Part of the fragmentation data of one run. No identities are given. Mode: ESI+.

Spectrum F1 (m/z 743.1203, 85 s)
105.0723 27
122.0962 11
147.1193 6
169.0685 7
208.0749 6
261.1604 6
275.1082 7
282.0970 9
323.8656 8
492.4200 7
540.6495 7
622.0294 100
623.0216 10
624.0473 14

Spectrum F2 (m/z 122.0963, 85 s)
77.0386 43
78.0417 5
79.0547 41
91.0539 14
92.0584 13
95.0490 12
96.9998 7
99.9483 5
103.0550 42
104.0585 5
105.0443 9
105.0704 100
106.0709 9
122.0970 4

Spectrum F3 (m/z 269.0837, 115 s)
84.0444 4
98.0610 11
112.0876 6
141.1015 11
183.1486 29
211.1442 100
212.1454 6
253.1659 17

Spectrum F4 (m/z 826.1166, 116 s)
130.0676 4
188.0707 51
189.0696 11
205.0984 9
206.0983 8
410.9719 4
431.4365 6
540.0075 4
622.0280 100
622.0901 6
623.0386 18
624.0363 6
660.9371 5

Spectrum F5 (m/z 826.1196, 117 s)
188.0709 33
205.0947 18
622.0294 100
623.0285 13

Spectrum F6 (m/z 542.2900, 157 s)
86.0952 49
129.0685 38
155.0818 58
157.0982 32
211.1443 34
229.1564 72
263.1402 100
284.1246 68
381.1723 34
397.2115 33
481.2432 32
509.2368 37
539.1920 40
540.1874 46

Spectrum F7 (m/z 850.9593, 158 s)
86.0978 19
286.1727 15
372.1815 15
440.2085 21
536.2908 22
553.2909 20
575.3011 18
644.0109 100
645.0205 22
681.7481 26
695.8672 15
757.9277 14
798.3714 16
822.3816 18

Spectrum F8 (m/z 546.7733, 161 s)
84.0813 13
104.0536 10
129.1035 12
146.0596 9
159.0923 17
183.1486 14
188.0706 100
189.0789 9
205.0965 33
211.1440 12
318.1788 7
415.2337 12
462.2369 5
529.2717 6

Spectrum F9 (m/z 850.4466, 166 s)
229.1051 20
365.1809 28
415.2349 34
416.2486 19
422.2036 100
423.2057 28
535.2866 40
553.2977 21
583.3140 23
643.9959 32
822.5673 21
846.4113 61
846.9088 57
847.4015 36

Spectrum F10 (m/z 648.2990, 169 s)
86.0968 49
169.1296 20
549.9292 20
572.2790 22
572.6081 25
600.6342 33
600.9685 38
601.2913 21
609.9662 41
615.6418 100
615.9771 69
616.3023 35
616.6380 27
648.2938 36

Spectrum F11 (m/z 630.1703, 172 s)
85.0289 20
153.0180 12
217.1349 8
301.0703 15
303.0864 100
325.0731 16
331.0996 52
337.0532 8
340.0705 11
401.0889 12
419.0601 9
476.1108 31
483.1031 14
503.0936 8

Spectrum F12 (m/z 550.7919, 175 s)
86.0986 37
102.0540 38
110.0737 18
133.0592 18
136.0773 21
183.1121 19
183.1525 32
188.0755 17
213.0849 34
219.1496 20
230.1163 100
231.1156 31
235.1434 35
245.1318 25

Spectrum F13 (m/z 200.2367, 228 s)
74.9774 9
84.9608 10
91.0524 10
97.9705 8
116.1453 33
122.9570 8
128.9467 6
129.0327 7
139.9639 9
144.9297 6
160.9102 7
176.9815 17
181.9415 8
200.2350 100

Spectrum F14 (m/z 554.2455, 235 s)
220.9350 3
226.9475 3
228.1621 3
231.1139 3
232.1244 3
319.9426 4
347.9126 3
443.2266 3
474.3224 3
497.8479 3
518.2235 5
536.2427 6
537.2411 9
554.2449 100

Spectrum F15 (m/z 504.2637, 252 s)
107.9669 6
128.9371 6
159.0849 7
197.0822 5
289.0038 7
304.8523 6
338.8935 11
367.2345 6
428.0293 8
468.2478 6
486.2475 10
487.2488 9
488.2294 7
504.2602 100

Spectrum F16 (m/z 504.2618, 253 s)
185.1250 8
194.8772 7
194.9286 7
247.0511 8
327.8800 9
350.9718 9
368.8141 8
388.8861 7
406.2303 8
440.5212 10
469.2483 15
486.2537 19
487.2510 7
504.2635 100

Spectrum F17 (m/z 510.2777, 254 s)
116.9632 7
157.1342 5
184.1296 7
238.9605 8
305.1558 8
320.1620 6
342.9415 6
363.1992 9
390.1115 6
433.0728 6
471.2234 9
492.2571 6
504.2677 7
510.2805 100

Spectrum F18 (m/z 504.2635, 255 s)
109.1015 6
188.9209 6
228.0473 5
242.1094 8
278.9896 5
318.9604 6
348.9623 8
362.9939 6
377.0834 6
384.1549 5
460.2671 7
468.2397 6
486.2507 13
504.2612 100

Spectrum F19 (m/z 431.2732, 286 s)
183.9305 8
196.9498 7
238.1135 9
255.9351 11
292.9966 7
301.1020 9
305.8424 10
339.3725 8
363.0716 7
411.1913 7
411.2336 7
415.2840 8
429.2653 21
431.2747 100

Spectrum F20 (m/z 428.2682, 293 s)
355.2628 100
356.2671 26
373.2736 6
411.2199 5

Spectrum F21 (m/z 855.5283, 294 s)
86.0972 18
355.2660 8
373.2715 7
414.3005 19
432.2832 11
447.2416 50
448.2403 14
453.2587 15
465.2503 78
466.2599 11
467.2688 8
483.2639 14
654.3613 7
855.5324 100

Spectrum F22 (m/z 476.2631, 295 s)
199.1448 8
337.2502 7
355.2615 100
356.2645 42
377.1740 7
410.2440 7
431.2825 11
432.2760 30
433.2822 20
447.2397 48
448.2484 20
465.2506 82
466.2579 19
467.2637 8

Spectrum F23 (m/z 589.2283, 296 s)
80.9463 8
197.1131 8
250.1806 8
284.1989 8
367.1286 10
447.2407 26
448.2680 9
453.2558 100
454.2587 14
465.2497 9
491.2212 9
521.2437 13
545.1390 9
572.3008 9

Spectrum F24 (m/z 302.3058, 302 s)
79.0558 6
105.0538 6
106.0879 22
128.9518 8
149.0719 6
168.9344 8
181.0564 7
186.8713 6
202.2218 7
212.0551 6
259.2843 7
262.9311 8
284.3029 6
302.3079 100

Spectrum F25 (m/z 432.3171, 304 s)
90.9757 100
121.1009 60
131.0860 96
133.1007 70
136.0742 52
145.9058 69
213.1493 52
222.9040 74
243.2148 63
266.1765 58
271.2107 97
276.9886 62
280.1599 75
339.2610 55

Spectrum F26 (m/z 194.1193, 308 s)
82.0418 6
82.9353 6
105.0677 6
107.0489 34
108.0530 5
108.8481 5
123.1190 6
131.0620 10
135.0444 100
136.0463 6
194.1160 13

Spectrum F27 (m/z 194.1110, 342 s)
79.0540 6
97.9451 7
107.0489 52
118.0448 7
131.0870 8
135.0435 100
136.0859 7
148.1131 11
152.9549 11
155.9734 8
164.1312 6
192.1103 7

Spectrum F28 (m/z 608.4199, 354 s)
247.1685 4
357.2783 100
358.2818 28
412.2719 7
431.2429 23
432.2505 5
449.2589 19
450.2589 6
467.2650 8
608.4276 4

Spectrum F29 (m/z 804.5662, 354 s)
415.2815 100
416.2852 19
433.2924 15

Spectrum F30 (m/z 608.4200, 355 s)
195.1399 5
215.1785 5
243.2124 4
357.2786 100
358.2817 27
431.2448 17
449.2586 29
450.2580 10
467.2679 10
468.2705 5

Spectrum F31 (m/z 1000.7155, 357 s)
357.2800 11
358.2794 4
599.4164 4
599.9165 5
608.4210 100
608.9222 65
609.4256 31
609.9238 7
610.4219 8
824.5400 6

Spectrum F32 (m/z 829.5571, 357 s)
184.0750 5
415.2822 9
437.1941 23
437.2641 100
438.1938 6
438.2664 22
439.2695 5
829.5549 6

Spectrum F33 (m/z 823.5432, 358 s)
84.0443 7
256.1276 7
415.2872 29
431.2513 30
432.2485 8
432.2808 8
437.1996 10
437.2632 83
438.2654 17
449.2570 53
450.2529 16
467.2694 40
627.3917 7
823.5385 100

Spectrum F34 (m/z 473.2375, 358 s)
80.9475 49
136.0523 14
250.1781 19
338.1860 13
371.2154 17
413.2324 18
415.2811 100
416.2791 33
431.2428 56
433.2924 36
435.2477 13
437.2535 17
449.2607 36
467.2655 24

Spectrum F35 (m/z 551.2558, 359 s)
139.0428 5
155.0803 4
158.9642 4
161.1307 5
216.1000 5
415.2800 8
437.2596 100
438.2613 25
439.2781 13
455.2727 6
505.2420 21
506.2479 6

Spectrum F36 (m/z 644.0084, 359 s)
177.0649 8
186.9078 7
250.1824 10
300.8557 10
312.1540 10
437.2657 100
456.2759 7
459.4978 8
479.1966 8
505.2514 30
506.2550 23
537.2004 8
575.1667 9
600.1646 10

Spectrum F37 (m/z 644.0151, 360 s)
166.1175 11
259.9295 10
304.9170 10
310.9332 10
437.2677 100
438.2049 12
438.2686 49
449.2590 12
485.2822 12
505.2499 14
506.2727 11
572.2192 18
573.2413 16
644.0136 16

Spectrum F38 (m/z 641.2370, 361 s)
90.9742 13
128.9529 14
168.9350 15
295.1558 11
304.9059 15
322.2608 12
437.2692 100
438.2722 34
439.2545 22
446.8909 11
499.1960 17
505.2528 85
542.9700 12
573.2386 29

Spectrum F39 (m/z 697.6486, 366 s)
140.9581 19
158.9611 16
213.1546 10
220.9382 18
224.9766 10
264.8932 10
290.8742 11
304.9156 13
312.0455 11
360.3286 100
361.3177 15
375.2255 11
402.8458 10
619.4113 11

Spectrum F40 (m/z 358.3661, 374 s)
88.0770 68
101.0461 81
106.0876 87
109.0997 66
115.0586 97
161.1420 69
175.1564 71
184.8946 100
189.1239 82
193.1191 65
201.1696 78
287.2028 96
317.2079 81
356.1581 76

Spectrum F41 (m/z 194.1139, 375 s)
77.0388 7
107.0484 37
116.9710 5
135.0440 100
136.0511 7
136.0836 7
136.1035 6
137.0904 5
139.1128 11
178.1308 6
192.0867 6
194.1110 6

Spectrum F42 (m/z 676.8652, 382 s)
82.9459 7
90.9760 8
128.9576 8
158.9621 6
181.0823 7
184.0742 6
200.9512 100
226.9503 12
256.0924 7
336.9213 14
337.2227 6
358.8256 7
437.2033 6
613.0603 7

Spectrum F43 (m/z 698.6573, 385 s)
151.0722 6
182.8978 7
184.0746 8
219.8473 5
226.9520 19
266.8614 5
294.8635 5
357.1748 5
360.3232 100
361.3317 14
362.9246 6
365.1386 5
492.8055 5
565.8745 8

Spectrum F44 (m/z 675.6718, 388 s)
86.0610 6
95.0840 6
107.0875 6
125.0999 9
128.9539 13
156.1394 5
198.9799 6
200.9510 100
303.3005 13
321.3057 12
338.3428 17
404.9156 6
407.7449 8
537.2479 7

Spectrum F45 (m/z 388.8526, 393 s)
149.0244 15
149.0422 20
159.0035 21
184.8872 25
207.0306 33
223.0631 44
225.0428 100
226.0330 12
227.0373 18
252.8774 19
281.0591 20
333.1473 14
386.2597 14
386.2914 22

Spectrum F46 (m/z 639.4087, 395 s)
90.9779 17
128.9550 8
184.0741 12
200.9507 12
226.1765 9
226.9502 15
230.9650 12
309.1333 7
350.1197 7
407.2678 9
430.9167 9
578.0261 7
637.2279 8
639.4071 100

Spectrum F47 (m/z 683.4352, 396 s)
128.9523 10
138.0700 12
158.9646 43
174.9531 19
226.9504 11
344.9890 12
347.7948 11
409.2961 13
417.2655 12
435.8240 10
481.1855 10
499.1831 12
623.1763 10
683.4348 100

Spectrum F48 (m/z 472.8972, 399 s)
90.9752 10
116.0780 13
142.9380 11
158.9577 12
200.9510 100
209.0830 11
210.9671 11
292.1878 10
336.9232 22
342.7363 10
380.3715 14
458.4131 16
470.7916 13
471.3364 22

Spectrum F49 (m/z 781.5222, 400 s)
139.1105 9
146.9791 19
165.0014 11
184.0752 100
200.9512 13
226.9519 14
242.9426 8
310.9286 29
336.9288 10
598.5508 11
601.5040 9
610.7201 8
779.5388 8
781.5214 13

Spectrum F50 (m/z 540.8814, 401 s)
130.1005 6
200.9510 100
201.9539 11
252.8699 5
256.2630 19
271.0545 7
283.2592 5
284.2601 5
294.8654 6
296.2993 6
311.2975 11
336.9209 7
537.6140 6
539.3458 6

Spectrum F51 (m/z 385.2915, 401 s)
82.0604 7
86.1007 9
119.0510 7
164.9263 8
165.1283 7
184.0690 13
184.8887 25
201.9441 6
237.2579 8
252.8767 9
264.2824 7
344.2111 8
383.0132 12
385.2929 100

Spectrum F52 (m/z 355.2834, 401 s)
90.9765 10
109.0987 8
133.1057 12
135.1216 9
149.1328 8
151.0818 10
162.1386 10
175.1476 10
184.8586 11
184.8923 9
197.1348 11
285.0203 11
312.3185 8
355.2791 100

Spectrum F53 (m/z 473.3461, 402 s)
123.1192 8
158.9642 7
184.0696 8
191.1107 8
200.9512 58
213.0511 8
277.1806 7
359.9183 6
406.2624 6
413.1901 6
413.3021 8
471.3279 6
471.4771 9
473.3481 100

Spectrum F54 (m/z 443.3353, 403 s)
128.9494 11
149.1310 9
193.0768 10
211.1010 7
230.2468 7
262.0976 6
298.2698 12
341.0140 10
385.3024 10
399.2828 7
426.2245 6
440.4244 13
441.2986 7
443.3346 100

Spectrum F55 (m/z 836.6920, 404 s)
86.0968 27
146.9834 18
184.0728 83
185.0761 14
226.9518 33
430.9157 11
652.6008 16
654.6238 13
656.5956 92
657.6006 25
778.6090 18
779.6143 12
780.5922 100
781.5895 29

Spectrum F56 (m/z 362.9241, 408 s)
90.9766 100
93.0720 13
131.0854 8
137.0941 10
158.9657 24
161.0153 16
161.0980 9
177.0868 9
182.8951 7
209.1195 9
226.9528 29
309.1817 7
361.1392 12
361.2715 8

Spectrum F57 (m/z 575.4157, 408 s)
164.9166 5
174.9569 6
232.9911 6
283.2662 4
284.7982 5
308.2296 5
371.1745 6
377.2383 5
378.9093 5
431.2792 5
437.1914 8
446.8246 5
463.2405 5
575.4141 100

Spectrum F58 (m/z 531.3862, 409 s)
90.9769 15
158.9612 15
200.9506 14
226.9485 6
227.1990 5
255.2274 5
265.1194 5
283.2633 87
284.2690 12
284.8050 5
463.2867 5
517.5485 5
529.7777 8
531.3848 100

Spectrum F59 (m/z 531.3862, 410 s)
90.9771 15
149.0922 4
200.9554 8
226.9516 9
256.2700 4
280.1695 4
283.2646 100
284.2638 15
311.2953 9
312.2970 5
528.4993 4
531.3882 81

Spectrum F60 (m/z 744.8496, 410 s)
109.1024 7
184.0762 26
195.0072 6
200.9522 100
216.9667 7
265.2509 7
268.9391 7
332.8999 6
336.9266 68
337.9326 9
400.9194 7
404.9132 20
537.5085 7
607.2639 7

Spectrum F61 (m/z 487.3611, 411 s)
90.9780 24
116.0063 5
158.9647 8
210.1341 5
226.9506 5
227.2037 5
232.0946 5
240.2255 7
257.2658 5
283.2649 5
312.3109 7
438.2718 5
485.1271 6
487.3640 100

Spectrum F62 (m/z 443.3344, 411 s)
108.0815 6
128.9602 6
140.0692 6
147.0659 6
149.0489 5
170.0891 5
209.0690 5
230.2479 5
252.8792 4
284.1960 7
376.9209 5
423.3091 5
441.3201 7
443.3351 100

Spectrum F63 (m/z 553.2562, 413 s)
90.9748 5
226.9529 4
264.2687 18
284.8160 4
340.1445 5
419.1884 8
420.1837 4
486.3226 4
508.1559 3
538.2892 4
550.6279 22
551.3334 4
551.6348 13
553.2563 100

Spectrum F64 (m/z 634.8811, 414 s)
90.9759 14
158.9648 63
226.9526 100
227.9476 10
283.2785 10
294.8629 14
296.2650 7
362.8485 17
362.9211 10
362.9464 8
431.8186 8
500.1777 9
595.4041 7
633.1357 12

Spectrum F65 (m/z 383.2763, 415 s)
121.0643 4
125.0040 5
135.0791 5
184.0721 16
184.8967 6
184.9735 5
189.0950 5
237.1124 4
256.2224 3
264.2712 5
316.1883 5
339.1898 3
345.2722 4
383.2755 100

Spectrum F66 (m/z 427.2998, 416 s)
90.9764 100
158.9641 35
184.8934 7
189.0144 10
226.9515 13
301.1407 4
310.1369 6
312.8405 4
315.1150 6
385.1867 5
425.2863 31
427.3049 87

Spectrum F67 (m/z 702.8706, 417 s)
125.0046 4
158.9630 33
184.0720 6
226.9512 100
227.9551 10
294.9442 6
362.9333 13
430.9139 8
587.0698 4
605.5391 7

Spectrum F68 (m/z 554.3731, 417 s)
83.0651 13
90.9745 14
158.9658 18
216.9211 21
226.9477 29
264.2693 20
312.2969 12
313.1835 15
371.2516 12
485.1147 12
551.3651 13
551.6387 42
552.6352 43
554.3711 100

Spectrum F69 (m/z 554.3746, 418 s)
90.9784 7
158.9673 13
191.1101 10
200.9611 7
226.9484 6
265.2688 9
283.2613 7
311.2963 7
313.1795 11
352.8989 7
534.5505 7
551.6349 28
552.2926 12
554.3729 100

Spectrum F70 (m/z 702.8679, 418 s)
90.9749 24
158.9624 25
184.0731 12
226.9511 100
227.9552 8
294.8629 4
294.9439 4
362.8541 5
362.9224 6
370.1452 6
699.6754 5

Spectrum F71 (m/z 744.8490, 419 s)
86.1013 6
184.0735 18
200.9510 100
226.9479 11
268.9345 11
305.2598 6
336.9270 35
404.9099 17
405.9133 7
472.9037 12
499.1750 7
603.5433 10
742.6183 7
742.8132 7

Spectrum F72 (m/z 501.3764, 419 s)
90.9769 100
158.9646 58
159.9678 6
184.8915 12
185.8864 7
226.9522 24
227.9615 5
251.9464 5
252.8742 6
254.8788 7
266.1698 5
437.1872 9
499.3110 5
501.3746 59

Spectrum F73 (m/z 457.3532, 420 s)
119.0875 4
142.9725 6
179.1030 4
184.8886 10
185.8938 4
189.0125 5
203.1374 4
227.0902 4
252.8746 13
256.2727 4
265.1381 6
283.2637 7
455.2779 8
457.3492 100

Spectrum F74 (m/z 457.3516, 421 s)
153.0016 7
182.9007 6
184.8892 10
216.2055 5
252.8767 12
253.8755 5
283.2612 6
315.1358 6
415.3192 5
418.1979 5
438.4171 6
455.2791 5
455.3051 6
457.3454 100

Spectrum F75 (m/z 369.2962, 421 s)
83.0880 12
123.0416 8
137.0542 7
147.1184 10
167.9954 8
184.8888 19
185.8886 8
191.0635 10
200.9496 8
204.0988 6
289.2981 10
303.0188 6
367.2905 7
369.2992 100

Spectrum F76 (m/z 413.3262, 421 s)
82.9445 6
133.0267 11
155.0656 9
164.9284 5
177.0037 7
185.8959 7
189.0052 7
206.9430 6
209.9916 5
242.8522 6
297.1196 6
362.0800 5
411.3118 6
413.3231 100

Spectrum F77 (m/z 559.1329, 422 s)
147.1161 10
216.9225 12
226.9512 16
227.0377 17
227.2138 12
283.2645 32
284.2613 15
288.2916 12
311.2985 57
312.2995 14
357.1445 13
538.3657 11
557.5334 15
559.1246 100

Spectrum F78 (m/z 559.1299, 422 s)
90.9749 3
200.9541 2
216.9230 6
218.9168 3
226.9491 2
283.2627 10
284.2692 2
311.2929 15
312.3010 7
357.1480 12
527.8248 3
557.4178 3
557.5250 3
559.1289 100

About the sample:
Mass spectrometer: maXis
Extract: methanol
Strain: Propionibacterium acnes HL002PA3
Time: 72 h anaerobic incubation
Medium: fecal culture medium with bile salts
Run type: medium control
Method: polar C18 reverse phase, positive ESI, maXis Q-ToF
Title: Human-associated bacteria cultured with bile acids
